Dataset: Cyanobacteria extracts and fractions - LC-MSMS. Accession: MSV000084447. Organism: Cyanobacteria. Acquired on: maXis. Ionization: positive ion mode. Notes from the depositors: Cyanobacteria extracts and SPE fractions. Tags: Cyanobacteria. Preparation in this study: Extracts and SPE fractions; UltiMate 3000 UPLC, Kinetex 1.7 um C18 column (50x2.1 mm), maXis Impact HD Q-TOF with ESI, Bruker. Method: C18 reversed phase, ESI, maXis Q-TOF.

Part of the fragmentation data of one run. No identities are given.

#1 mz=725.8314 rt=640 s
          Peak m/z  RelativeIntensity
=====================================
          157.0986                  2
          175.1102                  3
          186.1050                  4
          317.1965                  2
          409.2564                  3
          438.7800                  2
          467.3101                  2
          496.3263                  5
          505.3375                  2
          525.3439                  3
          632.4272                  2
          679.4600                  2
          685.4340                  7
          686.4404                  4
          722.6147                  2
          723.5796                  4
          724.0124                  2
          725.8325                100

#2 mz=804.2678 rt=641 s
          Peak m/z  RelativeIntensity
=====================================
          163.0379                  1
          181.0499                  2
          223.0440                  2
          237.0623                100
          238.0634                 22
          239.0601                 11
          240.0621                  2
          311.0862                  7
          312.0871                  2
          355.0608                  2
          603.1371                  2
          734.6662                  4
          735.6679                  2
          800.5592                  1
          801.0659                  2
          801.5657                  1

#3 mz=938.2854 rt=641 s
          Peak m/z  RelativeIntensity
=====================================
          223.0448                 16
          237.0620                 57
          238.0625                 12
          239.0761                 11
          284.9969                 13
          299.0479                 34
          355.0597                100
          356.0611                 29
          357.0577                 19
          359.0194                 34
          360.0222                 13
          371.0918                 39
          372.0923                 13
          373.0872                 10
          429.0814                 36
          430.0825                 18
          431.0786                 11
          445.1125                 14

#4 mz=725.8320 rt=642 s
          Peak m/z  RelativeIntensity
=====================================
          186.1004                  3
          273.1703                  3
          317.1940                  3
          380.2468                  1
          409.2560                  2
          438.2800                  4
          467.2970                  2
          554.3611                  2
          664.4722                  2
          679.4613                  2
          685.4366                 10
          686.4355                  3
          687.4553                  2
          723.3859                  2
          723.4595                  3
          723.5837                  6
          723.6356                  3
          725.8325                100

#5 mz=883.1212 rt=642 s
          Peak m/z  RelativeIntensity
=====================================
          117.0597                  2
          299.0499                  2
          355.0625                  6
          429.0840                  5
          505.3310                  2
          811.4563                  3
          812.4762                  2
          813.4552                  2
          814.4684                  2
          857.6096                  2
          866.6068                  4
          867.1022                  3
          868.1261                  2
          879.6357                  2
          879.9758                  2
          880.6105                  4
          881.6003                  2
          883.1223                100

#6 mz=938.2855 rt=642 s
          Peak m/z  RelativeIntensity
=====================================
          223.0454                 12
          237.0623                 56
          238.0634                 13
          239.0754                  9
          281.0371                  9
          284.9962                 14
          299.0491                 30
          341.0076                 11
          355.0604                100
          356.0615                 32
          357.0591                 20
          359.0193                 31
          360.0204                 10
          371.0926                 34
          372.0932                 12
          429.0818                 34
          430.0831                 13
          445.1140                 13

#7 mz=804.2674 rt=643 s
          Peak m/z  RelativeIntensity
=====================================
          163.0365                  1
          181.0491                  2
          223.0449                  1
          237.0623                100
          238.0633                 22
          239.0606                 12
          240.0625                  2
          299.0488                  1
          311.0856                  7
          312.0877                  2
          313.0833                  1
          602.1382                  1
          603.1405                  2
          604.1417                  1
          734.6658                  6
          735.6709                  3
          800.5585                  2
          801.0715                  1

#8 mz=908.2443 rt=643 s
          Peak m/z  RelativeIntensity
=====================================
          223.0456                 20
          281.0368                 12
          284.9968                 13
          297.0680                 10
          299.0489                 35
          300.0499                  8
          341.0082                  8
          355.0602                100
          356.0611                 33
          357.0591                 18
          359.0182                 27
          360.0190                  8
          371.0919                 42
          372.0945                 12
          373.0848                 11
          429.0815                 28
          430.0832                  9
          445.1153                 16

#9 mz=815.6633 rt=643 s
          Peak m/z  RelativeIntensity
=====================================
          163.0368                  2
          237.0623                  6
          238.0610                  2
          239.0723                  1
          299.0528                  1
          311.0810                  2
          355.0601                  1
          589.4788                  1
          697.6109                  1
          812.0787                  1
          812.4058                  2
          812.4657                  4
          812.5694                  1
          813.4011                  1
          813.4659                  1
          813.5256                  1
          813.6361                  2
          815.6636                100

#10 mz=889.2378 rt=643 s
          Peak m/z  RelativeIntensity
=====================================
          149.0201                 21
          167.0321                 21
          221.0660                 27
          225.0253                 31
          239.0784                 58
          281.0375                 18
          284.9962                 16
          299.0489                 56
          300.0493                 16
          341.0080                 28
          355.0604                100
          356.0604                 31
          357.0583                 18
          359.0185                 78
          360.0200                 24
          361.0188                 18
          429.0829                 62
          430.0829                 30

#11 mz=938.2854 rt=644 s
          Peak m/z  RelativeIntensity
=====================================
          223.0458                 11
          237.0621                 57
          238.0630                 11
          281.0365                 11
          284.9954                 13
          299.0488                 31
          341.0081                 11
          355.0601                100
          356.0607                 35
          357.0583                 18
          359.0188                 35
          360.0197                 11
          371.0918                 40
          372.0931                 15
          429.0817                 35
          430.0816                 15
          431.0801                 10
          445.1139                 15

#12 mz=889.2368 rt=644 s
          Peak m/z  RelativeIntensity
=====================================
          149.0185                 17
          167.0317                 20
          221.0658                 22
          225.0246                 28
          239.0779                 51
          281.0366                 17
          284.9962                 19
          299.0486                 50
          300.0490                 15
          341.0083                 25
          355.0596                100
          356.0606                 29
          357.0583                 15
          359.0181                 75
          360.0197                 22
          361.0168                 14
          429.0815                 56
          430.0834                 26

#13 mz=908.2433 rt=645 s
          Peak m/z  RelativeIntensity
=====================================
          223.0455                 24
          281.0364                 16
          284.9967                 13
          297.0684                 15
          299.0488                 39
          300.0506                  8
          341.0076                  9
          355.0595                100
          356.0604                 33
          357.0590                 16
          359.0191                 33
          360.0214                  7
          371.0921                 48
          372.0925                 18
          373.0858                 12
          429.0811                 31
          430.0821                 16
          445.1136                 14

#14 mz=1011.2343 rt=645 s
          Peak m/z  RelativeIntensity
=====================================
          373.0613                 11
          447.0857                 52
          448.0870                 24
          449.0854                  9
          467.0954                 12
          521.1080                 14
          522.1053                  7
          541.1185                 42
          542.1182                 23
          543.1169                 14
          615.1404                 12
          616.1384                  9
          943.2443                100
          944.2471                 90
          945.2446                 74
          946.2467                 37
          947.2437                 16
          948.2451                  7

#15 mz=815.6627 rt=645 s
          Peak m/z  RelativeIntensity
=====================================
          142.9081                  1
          237.0622                  1
          355.0538                  1
          799.5662                  1
          800.0599                  1
          800.5529                  1
          812.0764                  1
          812.3978                  3
          812.4744                  2
          812.5688                  1
          813.4001                  3
          813.4664                  1
          813.6164                  1
          813.6791                  1
          815.6619                100

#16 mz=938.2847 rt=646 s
          Peak m/z  RelativeIntensity
=====================================
          223.0458                 13
          237.0622                 60
          238.0628                 13
          281.0375                 10
          284.9967                 13
          299.0490                 32
          341.0075                 11
          355.0602                100
          356.0613                 35
          357.0579                 21
          359.0190                 34
          360.0192                 11
          371.0923                 38
          372.0930                 13
          373.0862                  9
          429.0828                 36
          430.0837                 16
          445.1138                 14

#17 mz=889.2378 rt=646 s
          Peak m/z  RelativeIntensity
=====================================
          149.0198                 23
          167.0320                 23
          221.0659                 25
          225.0252                 37
          239.0779                 58
          281.0375                 19
          284.9955                 23
          299.0488                 51
          300.0497                 16
          341.0075                 27
          355.0605                100
          356.0602                 33
          357.0592                 18
          359.0187                 85
          360.0194                 26
          415.0298                 16
          429.0825                 61
          430.0830                 26

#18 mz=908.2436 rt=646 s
          Peak m/z  RelativeIntensity
=====================================
          223.0455                 26
          281.0372                 14
          284.9963                 17
          297.0693                 12
          299.0489                 35
          300.0497                 10
          341.0068                 11
          355.0601                100
          356.0612                 36
          357.0584                 19
          359.0195                 28
          360.0187                  9
          371.0915                 48
          372.0927                 17
          373.0878                 11
          429.0818                 30
          430.0828                 12
          445.1139                 16

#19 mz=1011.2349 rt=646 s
          Peak m/z  RelativeIntensity
=====================================
          373.0638                  9
          447.0861                 49
          448.0868                 21
          449.0856                 10
          467.0974                 10
          521.1067                 13
          522.1056                  6
          541.1187                 47
          542.1206                 19
          543.1186                 13
          615.1378                 11
          616.1401                  9
          943.2457                100
          944.2467                 89
          945.2460                 70
          946.2471                 40
          947.2426                 14
          948.2425                  6

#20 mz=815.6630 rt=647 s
          Peak m/z  RelativeIntensity
=====================================
          221.0618                  1
          299.0482                  1
          355.0698                  1
          359.0252                  1
          812.4017                  5
          813.3979                  5
          813.6965                  1
          815.6626                100

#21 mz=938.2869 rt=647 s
          Peak m/z  RelativeIntensity
=====================================
          223.0457                 11
          237.0626                 59
          238.0633                 13
          281.0375                 10
          284.9966                 14
          299.0492                 29
          341.0084                 12
          355.0606                100
          356.0608                 31
          357.0588                 19
          359.0196                 35
          360.0206                 11
          371.0922                 39
          372.0930                 14
          429.0826                 37
          430.0834                 16
          431.0815                 10
          445.1147                 15

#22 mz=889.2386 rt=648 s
          Peak m/z  RelativeIntensity
=====================================
          149.0193                 22
          167.0324                 21
          221.0661                 27
          225.0253                 29
          239.0781                 59
          281.0374                 19
          284.9964                 19
          299.0490                 57
          341.0086                 26
          355.0602                100
          356.0612                 35
          357.0591                 16
          359.0195                 82
          360.0200                 26
          361.0182                 16
          429.0827                 62
          430.0826                 24
          431.0808                 17

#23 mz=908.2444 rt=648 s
          Peak m/z  RelativeIntensity
=====================================
          223.0456                 29
          225.0257                  9
          281.0369                 12
          284.9955                 13
          297.0721                 12
          299.0497                 40
          300.0498                 15
          341.0078                 10
          355.0604                100
          356.0619                 31
          357.0582                 21
          359.0196                 36
          360.0202                 11
          371.0921                 47
          372.0935                 12
          429.0829                 26
          430.0828                 13
          445.1132                 17

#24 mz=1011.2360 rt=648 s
          Peak m/z  RelativeIntensity
=====================================
          373.0645                 11
          447.0860                 58
          448.0883                 21
          449.0837                  8
          467.0970                 12
          521.1099                 14
          522.1091                  7
          541.1192                 43
          542.1193                 22
          543.1155                 11
          615.1403                 14
          616.1454                  6
          943.2505                100
          944.2476                 93
          945.2479                 68
          946.2446                 44
          947.2443                 18
          948.2491                  6

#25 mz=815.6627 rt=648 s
          Peak m/z  RelativeIntensity
=====================================
          239.0746                  1
          355.0656                  1
          812.4002                  5
          812.7083                  1
          813.4012                  5
          813.6656                  1
          815.6630                100

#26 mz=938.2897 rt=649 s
          Peak m/z  RelativeIntensity
=====================================
          223.0456                 13
          237.0624                 62
          238.0641                 14
          281.0369                 11
          284.9958                 14
          299.0495                 31
          341.0079                 11
          355.0604                100
          356.0611                 31
          357.0599                 19
          359.0193                 34
          360.0199                 12
          371.0923                 33
          372.0930                 11
          429.0819                 37
          430.0831                 16
          431.0818                 11
          445.1143                 12

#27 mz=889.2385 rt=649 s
          Peak m/z  RelativeIntensity
=====================================
          149.0199                 19
          167.0320                 18
          221.0662                 26
          225.0250                 34
          239.0781                 54
          281.0374                 24
          284.9965                 20
          299.0496                 57
          300.0492                 16
          341.0085                 21
          355.0607                100
          356.0613                 36
          357.0574                 16
          359.0198                 81
          360.0221                 21
          361.0172                 15
          429.0829                 64
          430.0827                 24

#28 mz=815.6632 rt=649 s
          Peak m/z  RelativeIntensity
=====================================
          149.0180                  1
          239.0740                  1
          299.0468                  1
          355.0612                  2
          357.0558                  1
          799.5676                  1
          812.4011                  8
          813.3983                  6
          813.7130                  1
          815.6636                100

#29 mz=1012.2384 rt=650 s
          Peak m/z  RelativeIntensity
=====================================
          447.0858                 40
          448.0863                 20
          449.0804                 15
          467.0984                 18
          521.1059                 21
          541.1212                 30
          542.1252                 23
          543.1215                 15
          615.1389                 11
          616.1324                 10
          943.2527                100
          944.2502                 61
          945.2454                 48
          946.2483                 35
          947.2455                 22
          948.2327                 12
         1009.7053                 17
         1010.2059                 19

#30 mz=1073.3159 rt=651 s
          Peak m/z  RelativeIntensity
=====================================
          223.0457                 14
          281.0378                 10
          284.9965                 13
          299.0496                 29
          300.0496                  8
          341.0097                 11
          355.0605                100
          356.0616                 34
          357.0580                 20
          359.0200                 31
          360.0207                 13
          371.0923                 51
          372.0940                 15
          373.0862                 10
          429.0822                 35
          430.0828                 14
          431.0807                  8
          445.1138                 19

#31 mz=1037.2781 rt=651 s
          Peak m/z  RelativeIntensity
=====================================
          149.0191                 18
          167.0327                 14
          221.0654                 25
          225.0254                 28
          239.0783                 55
          240.0789                 12
          281.0381                 23
          284.9974                 12
          295.0899                 12
          299.0488                 78
          300.0513                 20
          355.0610                100
          356.0602                 31
          357.0584                 17
          359.0182                 44
          360.0202                 12
          415.0322                 23
          429.0826                 28

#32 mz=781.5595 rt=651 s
          Peak m/z  RelativeIntensity
=====================================
          632.9622                  2
          778.6832                  2
          779.5042                  3
          779.5737                  3
          779.7065                  2
          780.0447                  2
          781.5570                100

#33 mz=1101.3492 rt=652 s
          Peak m/z  RelativeIntensity
=====================================
          239.0767                 64
          281.0379                 22
          299.0495                 38
          300.0488                 22
          355.0587                 73
          356.0615                 38
          357.0631                 22
          359.0169                 17
          429.0830                 21
          431.0865                 26
          467.0956                 24
          541.1194                100
          542.1232                 50
          543.1165                 27
          581.1179                 28
          615.1343                 31
          617.1375                 19
         1098.2362                 16

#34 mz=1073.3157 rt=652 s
          Peak m/z  RelativeIntensity
=====================================
          223.0448                 13
          281.0375                 11
          284.9963                 12
          299.0490                 31
          300.0490                  7
          341.0082                  9
          355.0602                100
          356.0616                 34
          357.0576                 17
          359.0194                 33
          360.0200                 10
          371.0923                 45
          372.0936                 15
          373.0868                 12
          429.0824                 32
          430.0834                 12
          431.0791                  9
          445.1140                 18

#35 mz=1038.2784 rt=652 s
          Peak m/z  RelativeIntensity
=====================================
          149.0198                 18
          167.0325                 20
          221.0667                 28
          225.0255                 26
          239.0779                 59
          240.0789                 11
          281.0358                 25
          284.9961                 19
          299.0493                 78
          300.0493                 20
          355.0602                100
          356.0605                 39
          357.0576                 23
          359.0180                 37
          360.0199                 14
          415.0297                 24
          429.0816                 31
          430.0836                 14

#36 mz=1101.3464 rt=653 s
          Peak m/z  RelativeIntensity
=====================================
          149.0191                 28
          221.0640                 21
          239.0768                 31
          299.0502                 39
          300.0507                 21
          355.0620                 56
          356.0603                 19
          357.0574                 19
          359.0176                 16
          429.0842                 24
          430.0837                 23
          467.1006                 18
          541.1169                100
          542.1209                 46
          543.1147                 33
          581.1135                 31
          615.1373                 25
          616.1380                 27

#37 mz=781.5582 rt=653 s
          Peak m/z  RelativeIntensity
=====================================
          778.6245                  3
          778.6794                  4
          778.8796                  3
          779.6830                  3
          781.5589                100

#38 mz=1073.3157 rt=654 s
          Peak m/z  RelativeIntensity
=====================================
          223.0457                 12
          284.9963                 13
          297.0692                  9
          299.0490                 30
          300.0497                 10
          341.0071                 10
          355.0603                100
          356.0609                 33
          357.0584                 21
          359.0197                 33
          360.0195                 11
          371.0920                 51
          372.0937                 15
          373.0869                 12
          429.0822                 36
          430.0829                 15
          431.0813                  9
          445.1144                 19

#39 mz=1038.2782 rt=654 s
          Peak m/z  RelativeIntensity
=====================================
          149.0196                 15
          167.0318                 17
          221.0657                 27
          225.0252                 22
          239.0782                 50
          240.0797                 12
          281.0367                 25
          299.0493                 60
          300.0490                 17
          341.0069                 11
          355.0603                100
          356.0612                 31
          357.0595                 20
          359.0195                 36
          360.0205                 11
          415.0288                 22
          429.0811                 29
          430.0824                 13

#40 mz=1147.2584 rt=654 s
          Peak m/z  RelativeIntensity
=====================================
          467.0960                 23
          507.0909                 12
          541.1180                100
          542.1177                 53
          543.1157                 31
          544.1166                 14
          581.1107                 42
          582.1157                 15
          615.1397                 34
          616.1409                 16
          617.1362                 12
          655.1298                 12
         1077.2721                 71
         1078.2710                 80
         1079.2690                 62
         1080.2697                 44
         1081.2690                 21
         1082.2798                 11

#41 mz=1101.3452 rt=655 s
          Peak m/z  RelativeIntensity
=====================================
          167.0324                 13
          239.0759                 18
          281.0377                 13
          299.0470                 26
          300.0515                 17
          355.0582                 54
          359.0326                 16
          429.0832                 17
          430.0811                 16
          467.0992                 29
          468.0981                 15
          541.1198                100
          542.1199                 43
          543.1194                 39
          581.1067                 24
          615.1394                 28
          616.1409                 20
         1098.2480                 16

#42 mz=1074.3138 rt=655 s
          Peak m/z  RelativeIntensity
=====================================
          223.0460                 14
          281.0377                 12
          284.9964                 12
          297.0697                  9
          299.0489                 33
          341.0072                 10
          355.0605                100
          356.0615                 34
          357.0590                 19
          359.0196                 33
          360.0201                 12
          371.0922                 50
          372.0923                 16
          373.0880                 13
          429.0827                 36
          430.0830                 14
          431.0802                 10
          445.1148                 19

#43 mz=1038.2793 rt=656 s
          Peak m/z  RelativeIntensity
=====================================
          149.0196                 18
          167.0315                 17
          221.0659                 24
          225.0253                 32
          239.0783                 54
          281.0372                 23
          284.9955                 13
          299.0497                 69
          300.0509                 18
          301.0485                 12
          341.0079                 13
          355.0602                100
          356.0613                 30
          357.0580                 18
          359.0190                 43
          360.0196                 11
          415.0301                 24
          429.0812                 28

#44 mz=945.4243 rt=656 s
          Peak m/z  RelativeIntensity
=====================================
          131.0237                  1
          225.0193                  1
          239.0765                  1
          299.0501                  1
          355.0623                  1
          356.0611                  1
          387.2837                  1
          415.0306                  1
          942.1807                  1
          943.6339                  1
          945.4215                100

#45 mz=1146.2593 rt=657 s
          Peak m/z  RelativeIntensity
=====================================
          467.0993                 18
          468.0952                  8
          541.1188                100
          542.1188                 42
          543.1185                 28
          581.1110                 31
          582.1094                 17
          583.1085                 11
          615.1365                 30
          616.1402                 16
          617.1387                 12
          655.1304                  9
         1077.2709                 73
         1078.2708                 59
         1079.2711                 61
         1080.2706                 44
         1081.2697                 23
         1082.2734                  9

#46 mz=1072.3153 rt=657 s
          Peak m/z  RelativeIntensity
=====================================
          223.0463                 12
          281.0365                  8
          284.9956                  9
          299.0482                 31
          341.0072                  8
          355.0610                100
          356.0602                 34
          357.0588                 18
          359.0186                 30
          360.0202                 12
          371.0924                 51
          372.0934                 16
          373.0879                 10
          429.0831                 32
          430.0837                 16
          431.0807                  7
          445.1141                 17
          446.1145                  9

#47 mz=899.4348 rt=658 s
          Peak m/z  RelativeIntensity
=====================================
          299.0472                  1
          415.3206                  1
          485.1140                  1
          895.6310                  2
          895.6900                  2
          896.1241                  3
          896.6375                  3
          896.6995                  2
          897.1385                  1
          897.6442                  1
          899.4335                100

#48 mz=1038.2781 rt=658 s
          Peak m/z  RelativeIntensity
=====================================
          149.0184                 19
          167.0307                 22
          221.0652                 22
          225.0246                 25
          239.0776                 49
          281.0366                 23
          284.9959                 16
          299.0487                 61
          300.0502                 22
          301.0452                 13
          341.0083                 14
          355.0600                100
          356.0611                 47
          359.0194                 41
          415.0289                 30
          429.0839                 27
          430.0804                 17
          503.1045                 16

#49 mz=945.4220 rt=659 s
          Peak m/z  RelativeIntensity
=====================================
          355.0601                  1
          388.2852                  1
          945.4217                100

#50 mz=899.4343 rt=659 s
          Peak m/z  RelativeIntensity
=====================================
          299.0478                  1
          415.0269                  1
          895.6171                  1
          895.6904                  1
          896.1196                  1
          896.6326                  2
          896.6895                  1
          897.1255                  1
          897.6360                  1
          897.6953                  1
          899.4338                100

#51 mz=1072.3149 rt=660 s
          Peak m/z  RelativeIntensity
=====================================
          223.0476                 11
          239.0782                  9
          281.0372                 11
          284.9972                 13
          299.0484                 24
          300.0478                  8
          355.0596                100
          356.0607                 33
          357.0583                 19
          359.0200                 27
          371.0925                 47
          372.0937                 15
          373.0884                 10
          415.0318                  9
          429.0826                 27
          430.0852                 17
          431.0820                 12
          445.1132                 17

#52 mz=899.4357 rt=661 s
          Peak m/z  RelativeIntensity
=====================================
          299.0500                  1
          415.3160                  1
          895.6301                  1
          896.1269                  2
          896.6301                  1
          897.1358                  2
          897.6400                  2
          899.4338                100

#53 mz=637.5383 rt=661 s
          Peak m/z  RelativeIntensity
=====================================
          224.1036                  1
          599.4799                  1
          634.1476                  2
          634.4429                  1
          635.1494                  4
          635.4055                  1
          635.5809                  1
          637.5373                100

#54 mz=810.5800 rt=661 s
          Peak m/z  RelativeIntensity
=====================================
           99.0475                  1
          117.0606                  1
          175.1111                  2
          186.1025                  1
          603.1479                  2
          604.1372                  4
          661.9528                  1
          679.4642                  1
          806.8841                  1
          807.2259                  5
          807.5508                  2
          807.6273                  2
          808.2314                 10
          808.5579                  2
          808.6170                  2
          808.8817                  2
          809.0678                  3
          810.5786                100

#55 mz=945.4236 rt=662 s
          Peak m/z  RelativeIntensity
=====================================
          131.0252                  1
          355.0613                  1
          356.0627                  1
          357.0612                  1
          388.2902                  1
          559.1309                  1
          945.4229                100

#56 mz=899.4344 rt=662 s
          Peak m/z  RelativeIntensity
=====================================
          239.0751                  1
          299.0470                  1
          355.0647                  1
          415.3196                  1
          486.1173                  1
          806.5345                  1
          814.0398                  1
          895.6291                  2
          896.1281                  3
          896.2460                  1
          896.6323                  4
          897.1266                  3
          897.6352                  2
          897.7500                  1
          899.4350                100

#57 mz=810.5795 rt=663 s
          Peak m/z  RelativeIntensity
=====================================
          156.1140                  1
          172.0953                  1
          186.1026                  1
          244.1503                  1
          313.1872                  1
          603.1471                  1
          604.1429                  1
          661.4661                  1
          806.8900                  1
          807.2238                  6
          807.5543                  1
          807.6394                  3
          808.0807                  1
          808.2267                  8
          808.5720                  1
          808.6387                  4
          808.8898                  1
          810.5798                100

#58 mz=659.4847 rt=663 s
          Peak m/z  RelativeIntensity
=====================================
           90.9443                  4
          142.9151                  3
          260.2177                  2
          312.1701                  2
          313.2598                  6
          591.4973                100
          592.4961                 49
          593.5079                  9
          621.4153                  2
          655.9651                  3
          656.4677                 19
          656.5978                  5
          656.9750                 10
          657.4185                  2
          657.4644                 15
          657.5914                  6
          657.9677                  5

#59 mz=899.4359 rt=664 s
          Peak m/z  RelativeIntensity
=====================================
          239.0783                  1
          299.0507                  1
          300.0482                  1
          355.0580                  1
          359.0246                  1
          415.3191                  1
          416.3194                  1
          485.1120                  1
          895.6300                  1
          896.1349                  2
          896.6344                  2
          897.1431                  3
          897.6379                  2
          897.7355                  1
          899.4348                100

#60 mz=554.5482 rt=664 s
          Peak m/z  RelativeIntensity
=====================================
           85.0662                  2
          284.2452                100
          285.2481                 20
          286.2460                  1
          312.2779                 57
          313.2817                 12
          314.2930                  1
          316.3093                  5
          317.3149                  1
          344.3429                  9
          345.3444                  1
          355.0570                  1
          536.5375                 19
          537.5424                  8
          538.5448                  2
          551.6335                  2
          552.6392                  2
          554.5523                  4
